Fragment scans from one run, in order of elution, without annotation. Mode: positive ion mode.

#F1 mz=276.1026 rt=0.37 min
141.0118 | 1731
173.0206 | 500
185.0016 | 301
185.0620 | 423
200.0854 | 10000
202.1010 | 342
244.0754 | 2394
276.1021 | 2524

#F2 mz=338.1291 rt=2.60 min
98.0714 | 10000
306.1023 | 8149
338.1290 | 2267

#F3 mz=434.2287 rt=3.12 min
86.0966 | 10000
91.0543 | 1329
104.1072 | 792
112.0396 | 1443
124.0394 | 1078
129.0698 | 857
131.0853 | 1519
132.0812 | 706
152.1074 | 1765
156.1022 | 2808
157.0645 | 688
174.0915 | 9414
175.0759 | 1082
180.1018 | 8042
192.1020 | 7676
197.1285 | 4917
198.1131 | 1659
208.0972 | 1334
209.1284 | 3303
215.1390 | 2365
220.0965 | 1021
225.1236 | 1550
243.1341 | 5312
245.1496 | 1063
275.1371 | 755
276.1213 | 821
293.1494 | 1097
317.2925 | 631
321.1462 | 1615
353.1850 | 776
398.2080 | 983
399.1940 | 743
406.2364 | 4028
416.2186 | 4395
417.2031 | 873
434.2264 | 7300

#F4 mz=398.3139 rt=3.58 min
98.9754 | 494
112.0869 | 321
115.0067 | 743
116.9860 | 511
133.0174 | 709
157.0172 | 1014
175.0280 | 3438
193.0386 | 2915
211.0484 | 675
215.0592 | 1855
217.0385 | 1383
233.0698 | 901
257.0700 | 1884
275.0805 | 10000
293.0908 | 1691
298.0970 | 905
323.2816 | 592
348.2748 | 750
357.1226 | 1091
366.2886 | 329
375.1330 | 1693
380.3027 | 5801
398.3127 | 2510

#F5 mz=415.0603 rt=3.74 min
84.9599 | 1429
304.0648 | 506
318.0442 | 532
320.0589 | 808
322.0752 | 1805
336.0552 | 857
338.0699 | 703
340.0853 | 624
364.0489 | 569
366.0653 | 739
374.0338 | 6685
392.0444 | 10000
410.0549 | 329
415.0596 | 986

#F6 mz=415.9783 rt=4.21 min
168.0446 | 704
204.0807 | 199
205.0887 | 201
220.0749 | 142
232.0763 | 103
233.0836 | 1809
243.0666 | 114
246.9259 | 298
260.0702 | 910
261.0785 | 2556
288.0660 | 1245
289.0733 | 405
359.9862 | 114
369.9778 | 79
387.9812 | 196
397.9649 | 293
415.9780 | 10000

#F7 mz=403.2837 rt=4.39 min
158.0440 | 2881
362.2319 | 8721
385.2711 | 1300
403.2832 | 10000

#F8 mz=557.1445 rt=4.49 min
157.0164 | 204
175.0278 | 826
193.0390 | 455
211.0476 | 231
215.0592 | 228
217.0391 | 287
223.0456 | 232
254.0426 | 1431
257.0696 | 478
275.0800 | 1765
275.8329 | 216
293.0912 | 304
304.0965 | 1451
312.0637 | 1460
326.0783 | 856
357.1237 | 771
375.1333 | 376
438.0960 | 782
457.1776 | 543
466.0913 | 411
497.1122 | 1456
498.1206 | 1245
525.1075 | 1186
557.1443 | 10000

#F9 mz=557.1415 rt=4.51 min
91.9066 | 498
175.0283 | 2213
193.0387 | 634
215.0602 | 444
254.0427 | 1807
257.0706 | 1250
271.8882 | 421
275.0804 | 4897
293.0908 | 712
300.1630 | 417
304.0970 | 1627
312.0636 | 1388
326.0778 | 1448
357.1254 | 2162
375.1323 | 859
438.0976 | 1327
439.1079 | 865
457.1759 | 1847
497.1120 | 1840
498.1174 | 1324
522.1816 | 500
525.1049 | 1209
557.1441 | 10000

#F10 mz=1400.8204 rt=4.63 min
86.0600 | 497
185.1286 | 3218
213.1234 | 4465
275.1391 | 2512
298.1764 | 10000
388.1867 | 3115
397.2448 | 2020
487.2553 | 3486
572.3084 | 5879
671.3766 | 4380
756.4297 | 4155
869.5174 | 914
954.5654 | 1855

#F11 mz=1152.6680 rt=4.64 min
76.0288 | 335
86.0602 | 406
90.0516 | 352
185.1289 | 3010
191.8316 | 399
213.1236 | 4771
275.1387 | 3276
298.1766 | 10000
388.1856 | 2159
397.2452 | 873
482.3030 | 477
487.2560 | 2979
572.3078 | 6060
657.3611 | 835
671.3752 | 4790
756.4276 | 4116
869.4978 | 605

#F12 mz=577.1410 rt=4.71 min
121.0288 | 889
244.0757 | 561
272.0712 | 1033
314.2774 | 927
383.1197 | 1890
383.9885 | 688
411.1129 | 2377
427.1080 | 2927
429.1207 | 670
439.1113 | 1189
455.1057 | 848
466.0977 | 694
501.1093 | 10000
505.1523 | 701
534.1606 | 1072
577.1451 | 1200

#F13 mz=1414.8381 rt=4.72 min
86.0603 | 537
185.1285 | 2500
213.1234 | 5044
275.1387 | 1249
289.1544 | 1406
298.1766 | 10000
388.1889 | 1260
397.2445 | 1793
402.2028 | 1549
487.2562 | 1924
501.2692 | 1146
572.3087 | 3252
586.3250 | 2581
671.3760 | 1599
685.3938 | 2101
756.4285 | 1689
770.4441 | 2472
869.5034 | 393
883.5316 | 543
968.5822 | 1565

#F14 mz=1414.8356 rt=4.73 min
86.0604 | 477
185.1284 | 2520
213.1236 | 5063
275.1397 | 1549
289.1545 | 1547
298.1765 | 10000
312.1927 | 584
388.1864 | 1666
397.2447 | 2169
402.2031 | 1816
487.2554 | 1665
501.2726 | 1284
572.3083 | 2683
586.3247 | 2656
671.3748 | 1700
685.3932 | 2487
756.4297 | 1866
770.4442 | 2439
869.5175 | 474
883.5273 | 618
954.5553 | 449
968.5801 | 1252

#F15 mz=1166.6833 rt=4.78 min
86.0603 | 796
185.1287 | 3323
213.1237 | 5220
275.1389 | 2651
298.1764 | 10000
312.1913 | 304
388.1873 | 2920
397.2451 | 2061
487.2552 | 3716
572.3088 | 5234
586.3232 | 397
671.3760 | 4622
685.3911 | 301
756.4308 | 3455
869.5116 | 846
968.5784 | 475

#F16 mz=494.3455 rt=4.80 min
391.2821 | 2195
407.2772 | 10000
494.3457 | 5142

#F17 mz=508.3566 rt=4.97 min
81.0702 | 381
95.0857 | 324
109.1013 | 334
121.1011 | 502
135.1170 | 389
170.0578 | 448
219.2105 | 674
237.2219 | 1021
311.2582 | 654
329.2693 | 389
339.2904 | 736
405.2979 | 2139
421.2928 | 10000
508.3618 | 5137

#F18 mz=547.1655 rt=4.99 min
100.1119 | 317
236.1488 | 358
397.1332 | 1543
398.1424 | 2061
473.1678 | 403
489.1606 | 457
490.1666 | 616
491.1753 | 4648
509.6056 | 331
518.1561 | 825
519.1699 | 9961
547.1644 | 10000

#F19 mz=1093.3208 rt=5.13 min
397.1337 | 479
398.1418 | 504
490.1664 | 335
491.1754 | 1895
517.1542 | 343
518.1614 | 756
519.1700 | 4712
546.1572 | 3079
547.1639 | 10000

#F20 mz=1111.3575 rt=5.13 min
91.9047 | 331
397.1340 | 458
398.1393 | 914
413.1237 | 312
491.1771 | 2451
492.1788 | 2040
519.1702 | 6001
520.1730 | 5376
547.1659 | 9912
548.1685 | 10000

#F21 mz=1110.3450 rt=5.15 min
397.1352 | 415
398.1421 | 509
491.1761 | 2146
519.1706 | 5444
547.1658 | 10000

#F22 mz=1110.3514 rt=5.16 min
397.1316 | 345
398.1436 | 351
491.1750 | 1729
519.1710 | 4861
547.1655 | 10000

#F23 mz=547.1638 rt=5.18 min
396.1254 | 275
397.1338 | 981
398.1419 | 1217
425.1278 | 247
490.1670 | 655
491.1754 | 3579
502.1648 | 374
518.1583 | 920
519.1700 | 7310
547.1635 | 10000

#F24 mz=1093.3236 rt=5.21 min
397.1341 | 435
398.1417 | 472
491.1753 | 1995
517.1541 | 340
518.1613 | 661
519.1702 | 4658
546.1579 | 2532
547.1644 | 10000

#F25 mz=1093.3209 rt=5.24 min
397.1326 | 452
398.1413 | 453
490.1655 | 416
491.1758 | 2041
518.1610 | 577
519.1700 | 4907
546.1577 | 3101
547.1644 | 10000

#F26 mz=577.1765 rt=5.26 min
490.1682 | 1014
506.1630 | 327
517.1548 | 834
518.1626 | 1241
533.1478 | 421
534.1579 | 10000
545.1511 | 779
546.1575 | 1844
549.1810 | 6689
577.1761 | 6777

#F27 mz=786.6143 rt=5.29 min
86.0966 | 1064
125.0000 | 588
184.0735 | 10000
395.3211 | 323
417.2971 | 806
699.5541 | 5630
712.5836 | 1003
786.6191 | 3547

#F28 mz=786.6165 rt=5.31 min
86.0967 | 1060
124.9999 | 497
184.0735 | 10000
417.2986 | 593
699.4434 | 342
699.5537 | 4238
712.5861 | 700
786.6212 | 2930

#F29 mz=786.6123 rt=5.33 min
86.0966 | 683
113.0600 | 421
124.9994 | 529
184.0735 | 10000
417.2976 | 581
699.5535 | 4861
712.5841 | 734
786.6218 | 2739

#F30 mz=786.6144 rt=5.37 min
86.0966 | 949
113.0600 | 386
125.0000 | 553
184.0735 | 10000
417.2962 | 471
699.5541 | 4182
712.5888 | 1003
786.6216 | 2722

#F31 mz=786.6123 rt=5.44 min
86.0967 | 892
113.0596 | 393
124.9999 | 459
184.0735 | 10000
417.2976 | 356
699.5538 | 3826
712.5867 | 959
786.6198 | 2050

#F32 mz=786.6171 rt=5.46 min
86.0965 | 941
113.0598 | 415
125.0000 | 424
184.0735 | 10000
417.2982 | 569
699.5534 | 4514
712.5838 | 778
786.6207 | 2886

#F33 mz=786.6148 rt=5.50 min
86.0965 | 853
124.9998 | 547
184.0735 | 10000
417.2968 | 488
699.5536 | 4744
712.5812 | 801
786.6194 | 2839

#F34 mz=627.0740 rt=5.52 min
396.1265 | 337
397.1353 | 573
398.1419 | 528
478.0518 | 468
489.1586 | 662
490.1674 | 1311
570.0731 | 638
571.0846 | 2896
598.0678 | 533
599.0793 | 7368
627.0734 | 10000

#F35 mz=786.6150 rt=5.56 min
86.0966 | 845
125.0001 | 527
184.0735 | 10000
417.2997 | 448
699.5547 | 3320
712.5861 | 675
786.6215 | 2236

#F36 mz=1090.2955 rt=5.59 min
489.1594 | 1272
490.1634 | 920
517.1544 | 1201
518.1607 | 1042
528.1465 | 652
529.1509 | 598
544.1422 | 743
545.1494 | 7358
546.1547 | 10000

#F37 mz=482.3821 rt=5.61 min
379.3186 | 2737
395.3135 | 10000
482.3833 | 3555

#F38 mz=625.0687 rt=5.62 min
75.9928 | 215
80.9481 | 271
91.9055 | 354
101.0948 | 299
104.9948 | 299
115.0870 | 1278
365.3156 | 430
396.1262 | 412
397.1322 | 291
398.1398 | 373
474.3660 | 306
488.1547 | 349
489.1520 | 385
490.1649 | 559
515.1454 | 392
568.0676 | 369
569.0831 | 1847
596.0670 | 948
597.0788 | 3535
625.0667 | 10000

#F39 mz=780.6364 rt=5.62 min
91.9054 | 595
118.0862 | 2385
184.0732 | 3608
216.1239 | 499
252.1444 | 8369
255.9393 | 419
498.3818 | 2759
516.3887 | 4641
601.3053 | 488
780.6386 | 10000

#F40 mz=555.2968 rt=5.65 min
353.6541 | 83
393.1992 | 60
396.2348 | 116
409.2393 | 104
410.2479 | 105
411.2554 | 1003
423.2162 | 130
437.2260 | 401
437.2841 | 110
438.2353 | 104
440.2588 | 94
449.2378 | 81
454.2666 | 70
455.2814 | 565
468.2451 | 61
481.2707 | 124
482.2684 | 472
483.2772 | 542
493.2600 | 118
496.2426 | 119
498.2609 | 74
508.0354 | 70
509.2943 | 331
510.2623 | 303
511.2711 | 1813
513.4420 | 70
526.2529 | 194
527.3040 | 346
537.2874 | 1979
540.2709 | 95
555.2968 | 10000

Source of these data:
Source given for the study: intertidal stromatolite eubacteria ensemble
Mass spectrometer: Q Exactive
Preparation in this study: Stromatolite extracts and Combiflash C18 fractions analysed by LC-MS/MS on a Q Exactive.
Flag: 10
Setting: intertidal pool
Material: stromatolite
Dataset: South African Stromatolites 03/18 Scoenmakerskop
